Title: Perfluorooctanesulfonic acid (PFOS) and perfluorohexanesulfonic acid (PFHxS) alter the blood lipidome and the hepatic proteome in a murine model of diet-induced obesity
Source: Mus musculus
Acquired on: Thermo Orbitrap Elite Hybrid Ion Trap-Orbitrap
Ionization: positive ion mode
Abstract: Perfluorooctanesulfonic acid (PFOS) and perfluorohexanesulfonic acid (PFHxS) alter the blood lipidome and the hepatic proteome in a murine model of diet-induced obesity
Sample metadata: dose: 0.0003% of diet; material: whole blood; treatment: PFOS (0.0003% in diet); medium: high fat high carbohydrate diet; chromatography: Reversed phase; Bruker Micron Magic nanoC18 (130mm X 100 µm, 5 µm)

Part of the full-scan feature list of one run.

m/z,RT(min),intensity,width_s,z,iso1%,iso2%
857.185,1.84,6.1e6,40,1,70,56
610.184,1.84,3.3e6,40,1,52,32
576.143,1.84,1.9e6,46,-,-,-
579.105,1.84,1.2e6,106,-,-,-
907.259,1.84,9.1e5,51,1,75,-
723.164,1.84,8.7e5,58,1,52,-
780.228,1.84,8.3e5,40,-,-,-
431.092,1.84,7.8e5,24,-,-,-
447.123,1.84,6.7e5,30,-,-,-
393.286,1.84,6.7e5,36,-,-,-
648.379,1.84,6.1e5,40,-,-,-
827.193,1.84,4.6e5,92,-,-,-
434.170,1.84,4.5e5,25,-,-,-
357.049,1.84,4.1e5,31,-,-,-
564.358,1.84,3.9e5,31,-,-,-
709.148,1.89,9.1e6,33,1,57,40
1054.295,1.89,3.6e6,40,1,93,77
717.229,1.89,7.2e5,40,-,-,-
704.193,1.89,7.0e5,21,-,-,-
706.208,1.89,5.7e5,33,-,-,-
604.354,1.89,5.6e5,37,-,-,-
669.155,1.89,5.6e5,81,-,-,-
1057.275,1.89,4.8e5,36,1,106,-
448.099,1.89,4.4e5,110,-,-,-
742.494,1.89,3.4e5,13,-,-,-
765.156,1.94,2.9e7,36,1,66,46
1128.314,1.94,4.3e6,43,1,102,91
980.277,1.94,2.3e6,36,1,80,69
1220.343,1.94,2.2e6,40,1,105,97
852.229,1.94,1.6e6,34,1,76,55
982.255,1.94,1.1e6,40,1,98,75
938.284,1.94,5.6e5,31,1,70,69
1086.321,1.94,5.6e5,36,1,99,78
530.138,1.94,5.1e5,40,-,-,-
833.240,1.94,3.9e5,18,-,-,-
507.083,1.94,3.2e5,28,-,-,-
760.201,1.99,3.6e7,31,1,66,46
573.147,1.99,2.8e7,46,1,40,21
850.250,1.99,1.5e7,31,1,73,54
1072.306,1.99,1.2e7,36,1,95,89
776.232,1.99,9.3e6,40,1,62,44
702.213,1.99,8.0e6,43,-,-,-
908.238,1.99,7.0e6,33,1,74,63
998.287,1.99,5.4e6,40,1,88,76
924.269,1.99,5.1e6,40,1,83,65
1146.324,1.99,4.5e6,36,1,92,92
704.211,1.99,2.5e6,43,-,-,-
758.569,1.99,1.7e6,64,1,47,-
686.182,1.99,1.7e6,40,1,57,32
864.266,1.99,8.3e5,31,1,65,54
508.188,1.99,7.0e5,37,-,-,-
644.190,1.99,6.6e5,19,-,-,-
808.584,1.99,6.1e5,102,-,-,-
718.227,1.99,5.7e5,27,-,-,-
596.137,1.99,4.9e5,98,-,-,-
692.406,1.99,4.5e5,23,-,-,-
1056.273,1.99,4.4e5,27,-,-,-
786.164,1.99,4.2e5,22,-,-,-
531.135,1.99,3.7e5,33,-,-,-
516.301,1.99,3.4e5,23,-,-,-
724.182,1.99,3.1e5,16,-,-,-
628.195,2.05,1.6e7,37,1,48,28
568.191,2.05,9.9e6,31,1,38,22
649.145,2.05,4.3e6,22,1,46,-
760.585,2.05,4.1e6,83,1,44,12
642.210,2.05,2.6e6,40,1,48,33
505.087,2.05,1.3e6,70,-,-,-
716.229,2.05,1.3e6,40,-,-,-
790.247,2.05,8.3e5,31,1,69,61
1294.362,2.05,8.2e5,54,1,121,-
780.551,2.05,5.9e5,37,-,-,-
806.567,2.05,4.2e5,106,-,-,-
635.147,2.10,2.1e7,67,-,-,-
494.173,2.10,1.7e6,40,1,26,22
524.371,2.10,1.5e6,23,-,-,-
539.210,2.10,1.1e6,50,-,-,-
619.098,2.10,1.1e6,43,1,43,36
611.169,2.10,7.8e5,43,-,-,-
477.146,2.10,7.6e5,40,-,-,-
459.136,2.10,6.3e5,67,-,-,-
609.152,2.10,5.7e5,16,-,-,-
469.135,2.10,5.6e5,20,-,-,-
985.255,2.10,5.2e5,31,-,-,-
527.160,2.10,5.2e5,46,-,-,-
464.130,2.10,4.4e5,20,-,-,-
577.141,2.10,4.3e5,28,-,-,-
625.247,2.10,3.9e5,23,-,-,-
469.081,2.16,1.6e6,30,-,-,-
546.353,2.16,1.0e6,30,-,-,-
756.551,2.16,5.9e5,50,-,-,-
604.158,2.16,4.5e5,10,-,-,-
582.207,2.16,3.2e5,23,-,-,-
605.154,2.16,3.0e5,10,-,-,-
409.175,2.27,8.3e5,59,-,-,-
390.961,2.60,2.4e4,33,-,-,-
365.105,2.68,6.9e4,41,1,9,-
393.298,2.68,4.2e4,36,1,19,-
393.083,2.75,3.9e4,48,1,16,13
376.945,2.75,1.6e4,33,1,15,12
855.206,2.95,1.3e5,28,1,76,58
850.251,3.03,2.7e5,31,1,79,65
467.102,3.03,1.1e5,33,1,23,14
414.270,3.03,1.3e4,40,-,-,-
610.184,3.09,3.0e4,40,1,39,26
536.165,3.13,4.4e4,40,1,33,21
462.147,3.15,1.7e4,23,1,26,20
853.249,3.26,7.6e4,35,1,40,14
1072.306,3.26,3.1e4,35,1,99,82
834.219,3.26,1.8e4,35,1,72,50
776.232,3.26,1.6e4,35,-,-,-
815.214,3.30,8.8e4,37,1,73,53
1037.269,3.30,2.2e4,29,1,100,86
577.126,3.30,1.4e4,34,1,44,29
1112.289,3.30,1.4e4,25,1,86,61
462.147,3.52,1.8e4,11,1,24,-
382.837,3.65,1.7e4,7,-,-,-
376.820,3.65,1.4e4,7,-,-,-
850.251,4.28,2.1e4,13,1,65,-
467.102,4.37,2.7e4,110,-,-,-
815.214,4.39,2.3e4,13,1,66,46
850.251,4.71,2.3e5,22,1,80,67
815.214,4.71,1.1e5,26,1,76,55
855.206,4.71,3.6e4,29,1,70,60
1073.307,4.71,2.8e4,22,1,80,54
1072.307,4.71,2.5e4,22,-,-,-
1037.270,4.71,2.3e4,20,1,92,87
776.232,4.71,1.7e4,22,1,66,50
577.126,4.71,1.6e4,40,1,38,28
834.220,4.71,1.4e4,22,1,69,47
850.251,5.43,7.7e4,12,1,81,59
815.214,5.43,4.5e4,12,1,72,52
855.206,5.43,2.4e4,12,1,76,50
1037.270,5.43,1.3e4,8,1,93,81
430.888,10.79,1.5e4,12,1,11,76
430.888,13.57,1.2e4,6,1,11,82
477.231,19.16,1.2e4,14,1,22,4
516.301,19.97,1.4e4,16,1,27,5
521.257,19.99,1.9e4,13,1,21,4
499.275,19.99,1.5e4,13,1,23,4
476.307,20.10,1.4e4,13,1,19,-
560.328,20.72,4.7e4,13,1,24,5
543.301,20.72,4.0e4,15,1,27,4
565.283,20.72,3.8e4,15,1,25,5
520.333,20.86,2.1e4,11,1,23,5
503.306,20.86,1.3e4,12,1,25,5
604.354,21.35,7.8e4,12,1,25,6
587.327,21.35,6.2e4,12,1,28,6
609.309,21.35,4.6e4,10,1,25,5
564.359,21.49,3.7e4,10,1,23,5
547.332,21.49,2.2e4,10,1,26,5
569.314,21.49,1.6e4,10,1,26,-
430.888,21.61,1.4e4,13,-,-,-
519.139,21.81,5.4e4,1641,1,33,23
593.158,21.85,1.4e4,1366,1,48,-
653.335,21.92,3.7e4,15,1,28,6
648.380,21.96,9.2e4,15,1,29,6
631.353,21.96,5.4e4,15,1,28,7
608.385,22.10,3.3e4,11,1,26,5
591.359,22.10,1.7e4,11,1,28,5
692.406,22.50,6.3e4,12,1,33,8
675.380,22.50,3.2e4,11,1,30,7
697.362,22.50,2.6e4,11,1,32,7
652.411,22.62,2.1e4,13,1,33,7
736.432,22.98,4.0e4,13,1,35,9
719.406,22.98,1.5e4,13,1,28,9
741.388,22.98,1.3e4,13,1,39,8
780.458,23.46,2.1e4,12,1,38,9
501.291,23.81,2.1e4,16,2,48,-
509.804,23.83,1.5e4,16,2,48,-
523.304,24.14,2.8e4,17,2,50,-
531.817,24.14,2.1e4,17,2,58,-
534.295,24.14,1.2e4,17,2,55,-
545.317,24.46,4.0e4,17,2,50,-
553.830,24.46,2.9e4,17,2,47,-
556.308,24.50,1.6e4,20,2,48,-
575.843,24.74,3.6e4,16,2,53,-
586.834,24.74,1.6e4,16,2,61,-
567.330,24.78,5.8e4,16,2,57,-
578.321,24.78,2.3e4,16,2,55,-
589.312,24.78,1.6e4,18,2,56,-
608.847,24.99,1.7e4,18,2,61,-
611.325,24.99,1.6e4,16,2,51,-
589.343,25.03,6.3e4,18,2,54,-
597.856,25.03,4.2e4,16,2,55,-
600.334,25.03,2.4e4,18,2,53,-
611.356,25.33,5.7e4,17,2,60,-
622.347,25.33,2.1e4,16,2,58,-
619.869,25.35,3.7e4,16,2,61,-
630.860,25.35,1.8e4,21,2,59,-
628.383,25.35,1.4e4,18,2,56,-
633.369,25.60,6.4e4,14,2,56,-
641.883,25.60,4.0e4,16,2,58,-
644.360,25.60,1.9e4,19,2,61,-
652.874,25.60,1.6e4,19,2,57,-
430.888,25.62,1.2e4,8,1,8,80
663.896,25.80,2.4e4,20,2,64,-
655.382,25.85,3.5e4,16,2,64,-
677.395,26.07,2.2e4,15,2,63,-
685.909,26.07,1.3e4,15,2,67,-
413.077,27.78,2.6e4,19,1,23,-
815.214,27.82,5.1e4,12,-,-,-
431.087,27.82,3.9e4,31,1,16,2
462.147,28.76,2.6e4,1046,-,-,-
430.888,29.86,1.7e4,7,1,9,79
523.113,30.07,3.5e4,15,1,30,5
559.131,31.12,1.6e4,11,1,35,25
815.214,31.12,1.4e4,11,1,65,57
538.162,32.89,1.3e4,483,-,-,-
536.165,33.03,5.2e4,519,1,33,-
610.184,33.03,3.6e4,445,1,41,24
467.102,33.33,5.6e4,93,1,25,18
357.072,33.37,1.3e4,27,-,-,-
393.298,33.58,3.3e4,111,1,21,-
415.051,33.90,6.3e4,53,-,-,-
360.027,33.90,2.9e4,91,-,-,-
487.093,33.97,1.0e5,117,1,23,13
437.193,33.97,2.2e4,100,1,19,-
412.094,34.01,2.3e5,147,-,-,-
367.136,34.06,1.4e4,11,-,-,-
353.173,34.06,1.3e4,14,-,-,-
389.251,34.06,1.3e4,14,1,16,-
361.025,34.16,2.3e4,88,-,-,-
555.175,34.16,1.4e4,137,-,-,-
359.028,34.19,1.5e5,145,-,-,-
463.131,34.24,4.6e4,33,1,24,17
501.077,34.24,1.4e4,11,1,25,18
389.112,34.24,1.3e4,27,1,18,17
365.170,34.38,2.4e4,16,-,-,-
531.129,34.38,2.0e4,16,1,26,-
554.175,34.53,4.3e4,130,-,-,-
628.193,34.53,2.7e4,40,1,45,27
377.263,34.68,1.9e5,77,-,-,-
504.118,34.68,3.2e4,14,1,23,-
381.279,34.74,2.6e4,134,-,-,-
487.110,34.79,3.2e5,122,1,18,-
413.091,34.79,1.1e5,147,1,11,-
427.186,34.86,5.0e5,29,1,20,2
405.204,34.86,2.0e5,41,1,17,1
449.168,34.91,2.7e4,25,1,17,-
425.157,34.98,1.5e4,20,-,-,-
415.051,35.12,7.2e4,19,1,16,11
559.131,35.29,4.6e5,108,1,49,29
506.360,35.34,2.9e4,222,-,-,-
533.097,35.34,2.9e4,16,1,26,-
425.157,35.43,1.8e4,12,1,20,-
427.192,35.45,3.5e4,14,1,26,-
409.163,35.53,8.1e4,10,1,16,-
355.070,35.56,2.6e6,92,-,-,-
376.259,35.56,1.4e6,74,-,-,-
357.068,35.56,5.9e5,87,-,-,-
376.259,36.04,5.4e6,16,1,24,3
398.241,36.04,2.4e6,16,1,25,2
393.286,36.04,5.9e4,12,1,14,2
773.491,36.04,1.8e4,10,1,44,-
414.215,36.04,1.3e4,12,1,24,9
561.128,36.24,1.1e5,195,-,-,-
554.174,36.24,1.9e4,28,1,36,20
381.280,36.34,2.4e4,103,1,17,-
421.233,36.39,8.6e4,106,-,-,-
524.370,36.39,3.4e4,328,1,24,-
425.288,36.39,1.3e4,78,1,26,-
513.230,36.46,3.7e4,13,1,18,-
411.122,36.51,1.4e5,18,1,22,-
409.176,36.60,1.6e6,11,1,21,2
387.194,36.60,1.0e6,11,1,21,2
461.212,36.60,2.1e4,11,-,-,-
453.173,36.70,5.2e4,10,1,14,-
437.193,36.77,1.5e5,13,1,19,-
415.211,36.77,3.1e4,13,1,20,-
446.120,36.84,6.1e4,98,-,-,-
447.117,36.84,3.1e4,98,-,-,-
413.074,36.86,1.2e5,54,1,17,9
463.131,36.94,1.7e4,44,-,-,-
373.256,36.94,1.2e4,11,1,17,-
485.113,37.02,1.2e6,104,1,44,29
539.209,37.05,3.5e5,14,1,25,3
534.254,37.05,3.6e4,11,1,21,-
517.227,37.05,2.1e4,11,1,25,-
359.239,37.17,3.8e4,13,1,13,-
427.118,37.17,2.1e4,15,1,23,-
489.069,37.17,2.0e4,72,1,27,-
399.123,37.17,1.3e4,13,1,22,-
625.245,37.65,4.5e4,13,1,27,-
469.081,37.70,1.1e5,131,1,22,-
415.282,37.75,2.2e4,12,1,19,-
357.277,37.81,2.2e4,12,1,21,-
352.340,37.85,3.4e4,100,-,-,-
471.078,37.90,1.5e4,129,1,19,-
489.055,38.30,1.2e5,240,1,28,-
402.964,38.30,3.3e4,243,-,-,-
549.021,38.30,2.0e4,232,1,39,27
758.568,38.30,1.8e4,244,1,44,-
782.567,38.30,1.8e4,228,1,49,-
562.110,38.30,1.7e4,94,-,-,-
418.995,38.30,1.7e4,184,1,26,-
475.003,38.36,8.4e4,239,1,26,16
760.584,38.36,3.7e4,205,1,45,10
734.567,38.41,1.4e4,236,-,-,-
487.092,38.49,1.3e5,16,1,21,13
421.233,39.16,2.0e5,11,1,16,1
399.251,39.16,1.1e5,11,1,14,-
577.133,39.16,2.5e4,11,1,27,-
581.364,39.32,1.3e4,14,1,31,-
400.985,39.37,1.7e5,284,1,28,18
537.338,39.37,2.2e4,11,1,25,-
493.313,39.42,1.9e4,14,1,26,-
544.339,39.42,1.3e4,63,1,33,-
405.262,39.46,2.2e4,12,-,-,-
361.234,39.46,1.5e4,12,-,-,-
449.287,39.46,1.5e4,15,1,19,-
411.094,39.49,1.0e6,20,1,36,20
360.027,39.56,2.2e4,348,-,-,-
352.341,39.95,3.8e4,70,-,-,-
561.110,40.16,4.9e4,37,-,-,-
633.150,40.72,1.5e5,101,1,48,26
628.194,40.78,2.5e4,84,1,46,27
593.156,41.02,2.1e4,82,-,-,-
486.113,41.17,7.0e4,16,-,-,-
1037.269,41.59,5.3e4,72,1,97,88
760.200,41.59,1.6e4,40,1,54,42
741.194,41.59,1.6e4,54,1,66,43
637.304,41.74,2.0e4,13,1,31,6
373.081,41.77,1.5e4,445,-,-,-
352.340,41.80,1.1e5,74,-,-,-
359.063,41.93,6.5e4,337,1,8,-
353.344,41.93,1.3e4,74,1,9,-
469.313,41.99,1.9e4,11,-,-,-
355.070,42.47,6.7e6,364,1,35,24
373.103,42.47,1.3e4,209,-,-,-
559.131,42.59,1.8e5,24,1,36,19
373.098,42.59,1.8e5,136,-,-,-
374.097,42.59,2.2e4,140,-,-,-
543.099,42.84,1.4e4,21,1,36,27
416.038,43.32,2.0e5,160,-,-,-
417.035,43.32,1.1e5,165,-,-,-
707.168,44.00,2.7e5,31,1,63,42
702.212,44.06,3.9e4,31,1,56,33
633.149,44.49,3.5e5,23,1,56,34
593.156,44.49,2.9e4,27,1,45,28
628.193,44.49,1.8e4,26,1,51,27
855.205,44.71,2.0e4,58,1,72,57
537.534,44.83,1.8e4,63,1,34,6
783.165,45.31,1.4e4,23,1,57,47
689.157,45.38,4.5e4,53,1,50,-
1003.242,45.45,5.6e4,33,1,86,79
1151.279,45.45,1.7e4,30,1,114,100
543.099,45.56,5.7e4,27,1,33,19
521.117,45.56,3.1e4,33,1,27,24
617.117,46.26,2.4e4,77,1,44,-
924.268,47.07,4.5e4,31,1,80,67
445.120,47.19,7.5e5,42,1,40,21
667.175,47.19,2.1e5,42,1,54,31
702.212,47.19,7.4e4,35,1,56,35
707.168,47.22,4.7e5,36,1,61,41
401.342,47.83,4.6e4,31,1,24,4
963.250,47.90,5.3e5,34,1,94,84
684.202,47.90,4.0e5,34,1,55,32
651.144,47.90,1.3e5,34,1,52,32
1004.242,47.90,9.8e4,38,1,84,49
998.286,47.90,6.6e4,34,1,87,74
689.157,47.90,4.7e4,35,1,60,40
947.218,47.90,3.1e4,38,1,91,72
537.534,47.90,1.9e4,38,-,-,-
619.115,47.90,1.5e4,34,-,-,-
612.162,47.90,1.3e4,34,1,45,30
495.266,48.32,2.7e4,102,1,27,6
551.327,48.53,2.5e4,100,1,39,-
857.184,48.60,1.5e4,25,-,-,-
858.185,48.60,1.3e4,21,1,74,44
607.390,48.67,7.1e4,49,1,41,-
998.286,48.67,6.2e4,49,-,-,-
1000.285,48.67,3.8e4,57,1,66,-
924.268,48.87,3.8e5,49,1,85,61
663.452,48.87,3.6e5,49,1,40,-
765.576,48.87,9.1e4,44,1,25,-
838.194,48.87,1.7e4,40,-,-,-
427.922,48.87,1.3e4,32,-,-,-
1002.283,48.87,1.3e4,49,1,39,-
685.433,48.94,1.3e4,49,1,55,-
889.232,49.08,3.6e6,96,1,90,81
930.224,49.08,8.5e5,40,1,82,-
873.200,49.08,2.7e5,100,1,79,63
764.572,49.08,1.7e5,44,-,-,-
927.266,49.08,1.2e5,49,1,49,-
665.458,49.08,3.0e4,53,-,-,-
617.118,49.14,1.7e5,24,1,41,25
595.138,49.14,1.3e5,56,1,48,31
373.104,49.14,4.7e4,85,-,-,-
536.164,49.14,3.2e4,44,1,38,30
624.198,49.14,2.5e4,32,-,-,-
650.177,49.14,1.7e4,37,-,-,-
1008.361,49.14,1.4e4,40,1,82,-
433.082,49.48,2.9e5,124,1,14,4
369.122,49.48,7.2e4,124,1,20,-
359.063,49.62,1.9e5,108,1,8,-
354.193,49.62,1.5e4,20,-,-,-
427.924,49.62,1.5e4,24,-,-,-
355.070,49.75,2.4e7,104,1,36,23
429.089,49.75,2.2e7,128,1,42,29
416.037,49.75,1.2e6,119,-,-,-
